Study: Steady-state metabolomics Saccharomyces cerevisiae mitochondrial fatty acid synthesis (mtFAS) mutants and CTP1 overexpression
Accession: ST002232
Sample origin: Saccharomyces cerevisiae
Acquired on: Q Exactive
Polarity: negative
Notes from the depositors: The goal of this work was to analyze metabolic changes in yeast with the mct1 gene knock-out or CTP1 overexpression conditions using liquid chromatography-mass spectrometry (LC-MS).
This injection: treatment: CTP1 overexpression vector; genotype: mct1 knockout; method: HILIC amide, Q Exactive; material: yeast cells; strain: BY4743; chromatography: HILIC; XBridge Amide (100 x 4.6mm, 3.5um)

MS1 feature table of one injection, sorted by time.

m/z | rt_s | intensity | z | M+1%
224.094 | 144 | 3.2e6 | - | -
170.073 | 144 | 3.0e6 | - | -
172.052 | 144 | 2.8e6 | - | -
195.068 | 144 | 2.7e6 | - | -
82.030 | 144 | 4.7e6 | - | -
81.046 | 144 | 3.3e6 | - | -
255.233 | 145 | 5.9e6 | - | -
134.895 | 145 | 5.8e6 | - | -
271.228 | 146 | 5.2e6 | - | -
121.028 | 147 | 3.7e6 | - | -
124.015 | 147 | 2.9e6 | - | -
145.016 | 147 | 2.8e6 | - | -
116.929 | 148 | 1.4e7 | - | -
116.026 | 148 | 1.7e7 | 1 | 6
155.037 | 148 | 1.4e7 | - | -
89.015 | 148 | 1.3e7 | - | -
182.047 | 148 | 8.6e6 | - | -
143.037 | 148 | 8.4e6 | - | -
117.021 | 148 | 7.1e6 | - | -
141.021 | 148 | 5.1e6 | - | -
106.037 | 148 | 4.7e6 | - | -
200.058 | 148 | 4.7e6 | - | -
144.044 | 148 | 3.5e6 | - | -
82.030 | 148 | 3.5e6 | - | -
97.005 | 148 | 3.4e6 | - | -
238.085 | 148 | 3.4e6 | - | -
102.010 | 148 | 3.2e6 | - | -
118.005 | 148 | 3.1e6 | - | -
82.041 | 148 | 4.4e6 | - | -
185.047 | 148 | 3.4e6 | - | -
144.021 | 148 | 3.4e6 | - | -
212.058 | 148 | 2.9e6 | - | -
106.045 | 149 | 8.9e6 | - | -
150.067 | 149 | 5.4e6 | - | -
146.047 | 149 | 4.2e6 | - | -
148.063 | 149 | 3.9e6 | - | -
132.021 | 149 | 3.7e6 | - | -
121.056 | 149 | 3.1e6 | - | -
241.084 | 149 | 3.0e6 | - | -
186.042 | 149 | 3.0e6 | - | -
249.089 | 149 | 2.7e6 | - | -
279.111 | 149 | 2.7e6 | - | -
225.008 | 149 | 2.7e6 | - | -
117.021 | 150 | 5.7e6 | - | -
99.020 | 150 | 5.4e6 | - | -
141.021 | 150 | 4.4e6 | - | -
143.108 | 151 | 3.9e6 | - | -
116.026 | 151 | 1.7e7 | - | -
122.036 | 151 | 1.7e7 | - | -
146.036 | 151 | 1.6e7 | - | -
120.021 | 151 | 8.9e6 | - | -
147.031 | 151 | 8.8e6 | - | -
143.036 | 151 | 7.9e6 | - | -
159.031 | 151 | 7.2e6 | - | -
108.021 | 151 | 7.0e6 | - | -
117.021 | 151 | 6.6e6 | - | -
104.026 | 151 | 6.2e6 | - | -
82.030 | 151 | 4.1e6 | - | -
111.020 | 151 | 3.9e6 | - | -
132.021 | 151 | 3.7e6 | - | -
102.010 | 151 | 3.1e6 | - | -
97.005 | 151 | 3.1e6 | - | -
155.037 | 152 | 1.4e7 | - | -
89.015 | 152 | 1.2e7 | - | -
158.047 | 152 | 9.3e6 | 1 | 8
173.047 | 152 | 9.2e6 | 1 | 8
170.047 | 152 | 6.5e6 | - | -
130.046 | 152 | 4.3e6 | - | -
144.020 | 152 | 3.1e6 | - | -
119.037 | 152 | 2.8e6 | - | -
144.044 | 152 | 3.5e6 | - | -
124.015 | 152 | 2.7e6 | - | -
106.045 | 152 | 5.1e6 | - | -
141.021 | 153 | 6.9e6 | - | -
117.021 | 153 | 6.1e6 | - | -
144.021 | 153 | 3.9e6 | - | -
145.016 | 153 | 3.1e6 | - | -
118.005 | 153 | 2.9e6 | - | -
155.037 | 155 | 1.9e7 | 1 | 9
147.068 | 155 | 1.4e7 | - | -
182.047 | 155 | 1.2e7 | - | -
223.074 | 155 | 7.8e6 | - | -
132.040 | 155 | 7.4e6 | - | -
264.100 | 155 | 5.8e6 | - | -
238.085 | 155 | 5.1e6 | - | -
250.085 | 155 | 4.1e6 | - | -
82.030 | 155 | 3.8e6 | - | -
197.058 | 155 | 3.8e6 | - | -
276.100 | 155 | 3.6e6 | - | -
82.041 | 155 | 3.5e6 | - | -
235.074 | 155 | 3.5e6 | - | -
208.063 | 155 | 3.3e6 | - | -
147.067 | 156 | 7.7e6 | - | -
134.047 | 157 | 4.9e6 | - | -
96.960 | 157 | 1.9e7 | - | -
116.929 | 157 | 1.7e7 | - | -
116.026 | 158 | 1.6e7 | 1 | 7
146.036 | 158 | 1.6e7 | - | -
155.037 | 158 | 1.4e7 | 1 | 10
89.015 | 158 | 1.1e7 | - | -
147.068 | 158 | 1.0e7 | - | -
147.031 | 158 | 9.1e6 | - | -
158.047 | 158 | 8.8e6 | - | -
182.047 | 158 | 8.5e6 | - | -
143.037 | 158 | 7.8e6 | - | -
159.031 | 158 | 7.5e6 | - | -
120.021 | 158 | 6.7e6 | - | -
170.047 | 158 | 6.5e6 | - | -
117.021 | 158 | 6.1e6 | - | -
108.021 | 158 | 5.5e6 | - | -
134.060 | 158 | 5.2e6 | - | -
135.031 | 158 | 5.0e6 | - | -
99.020 | 158 | 4.6e6 | - | -
141.021 | 158 | 4.2e6 | - | -
146.047 | 158 | 4.2e6 | - | -
104.026 | 158 | 4.1e6 | - | -
97.005 | 158 | 3.7e6 | - | -
132.021 | 158 | 3.4e6 | - | -
82.041 | 158 | 3.3e6 | - | -
82.030 | 158 | 3.1e6 | - | -
144.020 | 158 | 2.8e6 | - | -
211.074 | 158 | 7.8e6 | 1 | 11
252.100 | 158 | 7.7e6 | 1 | 15
187.074 | 158 | 5.0e6 | - | -
199.074 | 158 | 4.0e6 | - | -
279.111 | 158 | 3.4e6 | - | -
250.085 | 158 | 2.8e6 | - | -
305.127 | 158 | 2.8e6 | - | -
552.331 | 159 | 5.4e6 | - | -
287.223 | 159 | 3.2e6 | - | -
93.021 | 159 | 2.7e6 | - | -
310.098 | 160 | 4.2e6 | - | -
271.228 | 160 | 3.0e6 | - | -
147.068 | 161 | 9.3e6 | 1 | 9
82.041 | 161 | 2.9e6 | - | -
315.100 | 162 | 4.8e6 | 1 | 15
145.087 | 162 | 2.7e6 | - | -
179.035 | 162 | 2.8e6 | - | -
117.021 | 163 | 6.6e6 | - | -
102.010 | 163 | 4.2e6 | - | -
118.005 | 163 | 3.7e6 | - | -
145.016 | 163 | 2.7e6 | - | -
121.030 | 164 | 5.0e6 | - | -
131.072 | 164 | 1.0e7 | - | -
165.056 | 164 | 5.4e6 | - | -
126.002 | 164 | 3.5e6 | - | -
116.051 | 164 | 6.4e6 | 1 | 10
241.073 | 165 | 1.8e7 | 1 | 12
171.103 | 165 | 4.1e6 | - | -
569.273 | 165 | 3.5e6 | - | -
115.077 | 165 | 2.9e6 | - | -
335.108 | 165 | 2.7e6 | - | -
155.037 | 165 | 1.6e7 | - | -
117.021 | 165 | 6.3e6 | - | -
141.021 | 165 | 5.7e6 | - | -
238.085 | 165 | 5.3e6 | - | -
197.058 | 165 | 4.0e6 | - | -
144.044 | 165 | 3.5e6 | - | -
118.005 | 165 | 3.2e6 | - | -
134.047 | 166 | 1.3e7 | - | -
340.140 | 166 | 8.8e6 | 1 | 23
333.111 | 166 | 7.9e6 | 1 | 22
136.892 | 166 | 7.4e6 | - | -
101.025 | 166 | 4.9e6 | - | -
82.041 | 166 | 4.9e6 | - | -
121.030 | 166 | 3.2e6 | - | -
135.971 | 166 | 3.1e6 | - | -
201.090 | 166 | 3.0e6 | - | -
450.263 | 167 | 1.3e7 | 1 | 24
552.331 | 167 | 1.7e7 | 1 | 28
771.530 | 167 | 9.2e6 | - | -
357.155 | 167 | 6.6e6 | 1 | 17
343.140 | 167 | 5.2e6 | - | -
789.548 | 167 | 4.9e6 | - | -
277.123 | 167 | 4.7e6 | 1 | 16
538.315 | 167 | 3.8e6 | - | -
774.528 | 167 | 2.9e6 | 1 | 52
162.079 | 168 | 3.7e6 | - | -
243.100 | 168 | 2.9e6 | - | -
150.067 | 168 | 9.2e6 | - | -
82.041 | 168 | 6.3e6 | - | -
82.030 | 168 | 5.8e6 | - | -
788.545 | 168 | 1.1e7 | - | -
772.533 | 168 | 4.8e6 | - | -
134.895 | 169 | 7.1e6 | - | -
535.315 | 170 | 1.6e7 | 1 | 27
478.294 | 170 | 8.2e6 | - | -
156.057 | 171 | 9.8e6 | - | -
150.067 | 171 | 9.7e6 | - | -
82.030 | 171 | 7.6e6 | - | -
82.041 | 171 | 6.2e6 | - | -
174.067 | 171 | 3.9e6 | - | -
135.057 | 171 | 3.5e6 | - | -
79.030 | 171 | 3.3e6 | - | -
119.045 | 171 | 3.3e6 | - | -
197.083 | 171 | 3.2e6 | - | -
129.046 | 171 | 2.7e6 | - | -
160.071 | 171 | 2.7e6 | - | -
296.082 | 171 | 7.6e6 | - | -
116.026 | 172 | 1.9e7 | 1 | 8
92.026 | 172 | 1.7e7 | - | -
144.057 | 172 | 1.6e7 | 1 | 11
146.036 | 172 | 1.6e7 | - | -
122.036 | 172 | 1.5e7 | - | -
89.015 | 172 | 1.4e7 | - | -
198.079 | 172 | 1.4e7 | - | -
155.037 | 172 | 1.3e7 | - | -
225.089 | 172 | 1.2e7 | - | -
107.025 | 172 | 1.1e7 | - | -
184.063 | 172 | 1.1e7 | - | -
183.068 | 172 | 1.0e7 | - | -
173.047 | 172 | 1.0e7 | - | -
210.079 | 172 | 9.9e6 | - | -
93.010 | 172 | 9.4e6 | - | -
196.063 | 172 | 9.3e6 | - | -
169.052 | 172 | 8.9e6 | - | -
187.063 | 172 | 8.8e6 | - | -
119.025 | 172 | 8.6e6 | - | -
120.021 | 172 | 8.3e6 | - | -
149.047 | 172 | 8.3e6 | - | -
143.036 | 172 | 8.3e6 | - | -
142.041 | 172 | 8.2e6 | - | -
237.089 | 172 | 8.2e6 | 1 | 13
182.047 | 172 | 8.0e6 | - | -
158.047 | 172 | 7.9e6 | - | -
147.031 | 172 | 7.8e6 | - | -
161.047 | 172 | 7.8e6 | - | -
211.074 | 172 | 7.5e6 | - | -
160.052 | 172 | 7.3e6 | - | -
159.031 | 172 | 7.2e6 | - | -
115.030 | 172 | 6.5e6 | - | -
117.021 | 172 | 6.4e6 | - | -
170.047 | 172 | 6.4e6 | - | -
108.021 | 172 | 5.7e6 | - | -
202.074 | 172 | 5.4e6 | - | -
214.073 | 172 | 5.4e6 | - | -
141.021 | 172 | 5.2e6 | - | -
188.058 | 172 | 5.1e6 | - | -
223.074 | 172 | 5.0e6 | - | -
158.036 | 172 | 4.8e6 | - | -
200.058 | 172 | 4.7e6 | - | -
228.089 | 172 | 4.5e6 | - | -
190.073 | 172 | 4.4e6 | - | -
199.074 | 172 | 4.0e6 | - | -
185.047 | 172 | 3.6e6 | - | -
187.074 | 172 | 3.6e6 | - | -
144.045 | 172 | 3.5e6 | - | -
132.021 | 172 | 3.5e6 | - | -
195.068 | 172 | 3.3e6 | - | -
144.021 | 172 | 3.3e6 | - | -
132.061 | 172 | 3.2e6 | - | -
212.058 | 172 | 3.1e6 | - | -
226.073 | 172 | 3.1e6 | - | -
146.047 | 172 | 3.1e6 | - | -
197.058 | 172 | 3.0e6 | - | -
229.084 | 172 | 2.8e6 | - | -
102.010 | 172 | 2.7e6 | - | -
181.052 | 172 | 4.6e6 | - | -
266.116 | 172 | 3.2e6 | - | -
686.477 | 172 | 3.7e6 | - | -
106.037 | 173 | 4.9e6 | - | -
141.021 | 173 | 4.2e6 | - | -
122.036 | 174 | 1.4e7 | - | -
82.041 | 174 | 6.8e6 | - | -
108.021 | 174 | 5.1e6 | - | -
81.046 | 174 | 4.5e6 | - | -
132.021 | 174 | 3.5e6 | - | -
155.037 | 174 | 1.2e7 | 1 | 8
143.037 | 174 | 8.6e6 | - | -
120.021 | 174 | 8.5e6 | - | -
147.031 | 174 | 7.8e6 | - | -
159.031 | 174 | 7.0e6 | - | -
117.021 | 174 | 6.1e6 | - | -
141.021 | 174 | 5.4e6 | - | -
118.005 | 174 | 3.5e6 | - | -
121.029 | 174 | 3.2e6 | - | -
124.015 | 174 | 2.9e6 | - | -
174.042 | 174 | 2.7e6 | - | -
119.045 | 174 | 2.7e6 | - | -
106.045 | 175 | 4.3e6 | - | -
552.331 | 176 | 1.5e7 | - | -
535.315 | 176 | 1.5e7 | - | -
296.082 | 176 | 9.6e6 | - | -
538.315 | 176 | 4.5e6 | - | -
121.029 | 176 | 3.6e6 | - | -
141.021 | 176 | 6.2e6 | - | -
118.005 | 176 | 3.8e6 | - | -
102.010 | 176 | 2.8e6 | - | -
81.046 | 177 | 3.4e6 | - | -
117.021 | 177 | 6.2e6 | - | -
227.105 | 178 | 4.1e6 | - | -
135.068 | 178 | 3.6e6 | - | -
134.895 | 178 | 6.4e6 | - | -
122.025 | 178 | 3.0e6 | - | -
243.100 | 179 | 3.0e6 | - | -
120.021 | 179 | 8.2e6 | - | -
252.100 | 179 | 6.6e6 | - | -
141.021 | 179 | 5.2e6 | - | -
264.100 | 179 | 4.5e6 | - | -
132.040 | 179 | 3.7e6 | - | -
132.021 | 179 | 3.7e6 | - | -
144.021 | 179 | 3.5e6 | - | -
81.046 | 179 | 4.3e6 | - | -
116.026 | 180 | 1.9e7 | - | -
146.036 | 180 | 1.6e7 | 1 | 9
213.089 | 180 | 1.6e7 | - | -
89.015 | 180 | 1.3e7 | - | -
155.037 | 180 | 1.2e7 | 1 | 8
184.063 | 180 | 1.1e7 | - | -
169.052 | 180 | 9.7e6 | - | -
196.063 | 180 | 9.6e6 | - | -
237.089 | 180 | 9.2e6 | - | -
187.063 | 180 | 8.9e6 | - | -
210.079 | 180 | 8.9e6 | - | -
182.047 | 180 | 8.1e6 | - | -
158.047 | 180 | 8.0e6 | - | -
143.037 | 180 | 7.9e6 | - | -
159.031 | 180 | 7.6e6 | - | -
147.031 | 180 | 7.3e6 | - | -
211.074 | 180 | 7.2e6 | 1 | 12
170.047 | 180 | 7.1e6 | - | -
189.078 | 180 | 7.0e6 | - | -
214.073 | 180 | 6.6e6 | - | -
223.074 | 180 | 6.0e6 | - | -
239.105 | 180 | 5.2e6 | - | -
188.058 | 180 | 5.1e6 | - | -
181.052 | 180 | 4.7e6 | - | -
199.074 | 180 | 4.6e6 | - | -
108.021 | 180 | 4.6e6 | - | -
190.074 | 180 | 4.1e6 | - | -
172.052 | 180 | 3.8e6 | - | -
134.060 | 180 | 3.7e6 | - | -
251.105 | 180 | 3.5e6 | - | -
148.063 | 180 | 3.4e6 | - | -
255.100 | 180 | 3.3e6 | - | -
238.085 | 180 | 3.3e6 | - | -
266.116 | 180 | 3.3e6 | - | -
146.047 | 180 | 3.2e6 | - | -
197.058 | 180 | 3.2e6 | - | -
222.078 | 180 | 3.0e6 | - | -
204.089 | 180 | 3.0e6 | - | -
249.089 | 180 | 2.9e6 | - | -
191.094 | 180 | 2.8e6 | - | -
171.031 | 180 | 2.7e6 | - | -
278.116 | 180 | 2.7e6 | - | -
253.084 | 180 | 2.7e6 | - | -
553.334 | 180 | 5.2e6 | - | -
106.045 | 180 | 3.7e6 | - | -
134.895 | 181 | 7.2e6 | - | -
124.015 | 181 | 3.3e6 | - | -
580.326 | 182 | 2.9e6 | - | -
451.266 | 182 | 2.8e6 | - | -
134.895 | 183 | 6.9e6 | - | -
82.030 | 184 | 7.9e6 | - | -
116.026 | 184 | 1.8e7 | 1 | 5
147.068 | 184 | 1.8e7 | - | -
92.026 | 184 | 1.8e7 | 1 | 4
163.063 | 184 | 1.7e7 | 1 | 9
146.036 | 184 | 1.5e7 | 1 | 7
89.015 | 184 | 1.3e7 | - | -
225.090 | 184 | 1.2e7 | - | -
107.025 | 184 | 1.2e7 | - | -
155.037 | 184 | 1.1e7 | - | -
184.063 | 184 | 1.0e7 | - | -
173.047 | 184 | 9.9e6 | - | -
196.063 | 184 | 8.9e6 | 1 | 11
149.047 | 184 | 8.8e6 | 1 | 7
93.010 | 184 | 8.8e6 | - | -
147.032 | 184 | 8.4e6 | - | -
169.052 | 184 | 8.0e6 | 1 | 9
120.021 | 184 | 8.0e6 | - | -
142.041 | 184 | 7.8e6 | 1 | 10
143.037 | 184 | 7.8e6 | - | -
119.025 | 184 | 7.6e6 | - | -
158.047 | 184 | 7.3e6 | - | -
159.031 | 184 | 6.7e6 | - | -
182.047 | 184 | 6.7e6 | - | -
211.074 | 184 | 6.0e6 | - | -
170.047 | 184 | 6.0e6 | - | -
115.031 | 184 | 5.9e6 | - | -
117.021 | 184 | 5.7e6 | - | -
223.074 | 184 | 5.6e6 | - | -
141.021 | 184 | 4.8e6 | - | -
200.058 | 184 | 4.7e6 | - | -
104.026 | 184 | 4.3e6 | - | -
188.058 | 184 | 4.3e6 | - | -
158.036 | 184 | 4.2e6 | - | -
181.052 | 184 | 3.8e6 | - | -
132.021 | 184 | 3.6e6 | - | -
106.045 | 184 | 3.5e6 | - | -
150.031 | 184 | 3.5e6 | - | -
144.021 | 184 | 3.4e6 | - | -
199.063 | 184 | 3.2e6 | - | -
212.058 | 184 | 3.2e6 | - | -
144.044 | 184 | 3.1e6 | - | -
226.074 | 184 | 2.9e6 | - | -
195.068 | 184 | 2.9e6 | - | -
124.015 | 184 | 2.8e6 | - | -
122.036 | 184 | 1.6e7 | 1 | 6
161.047 | 184 | 9.6e6 | - | -
